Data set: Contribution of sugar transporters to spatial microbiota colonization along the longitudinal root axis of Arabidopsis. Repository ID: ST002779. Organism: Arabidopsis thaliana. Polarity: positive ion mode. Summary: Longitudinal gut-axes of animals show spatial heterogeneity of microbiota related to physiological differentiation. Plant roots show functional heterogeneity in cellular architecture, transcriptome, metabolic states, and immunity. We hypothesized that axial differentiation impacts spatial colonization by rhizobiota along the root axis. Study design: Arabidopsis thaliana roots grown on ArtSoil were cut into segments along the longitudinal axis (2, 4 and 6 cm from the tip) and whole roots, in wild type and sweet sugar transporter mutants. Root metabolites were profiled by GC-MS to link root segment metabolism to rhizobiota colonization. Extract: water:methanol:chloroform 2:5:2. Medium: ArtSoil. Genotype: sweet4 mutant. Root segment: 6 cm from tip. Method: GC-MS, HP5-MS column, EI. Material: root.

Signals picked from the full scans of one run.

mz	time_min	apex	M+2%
131.0	17.05	9.3e4	-
201.1	17.05	8.6e4	-
133.0	17.05	7.9e4	-
69.1	17.05	5.6e4	-
313.2	17.05	4.6e4	-
297.3	17.05	4.3e4	-
83.1	17.05	3.5e4	-
116.1	17.05	3.3e4	-
97.1	17.05	3.3e4	-
95.1	17.05	3.2e4	-
185.1	17.05	3.1e4	-
257.2	17.05	3.0e4	9
187.1	17.05	3.0e4	-
98.1	17.05	2.8e4	-
81.1	17.05	2.7e4	-
159.1	17.05	2.6e4	7
143.0	17.05	2.4e4	-
71.1	17.05	2.1e4	-
134.0	17.05	2.0e4	-
67.1	17.05	1.9e4	-
111.1	17.05	1.9e4	-
171.0	17.05	1.8e4	-
72.1	17.05	1.6e4	-
84.1	17.05	1.6e4	-
271.2	17.05	1.4e4	16
85.1	17.05	1.4e4	-
89.0	17.05	1.4e4	-
109.1	17.05	1.3e4	-
202.1	17.07	2.1e4	-
191.1	17.09	1.4e4	19
299.1	17.09	3.3e4	16
227.0	17.09	2.9e4	-
211.0	17.09	2.0e4	-
315.1	17.09	2.0e4	-
243.1	17.09	1.7e4	-
242.1	17.12	4.1e4	-
156.0	17.12	2.9e4	11
325.1	17.12	1.9e4	-
183.1	17.12	1.9e4	-
128.1	17.12	1.9e4	-
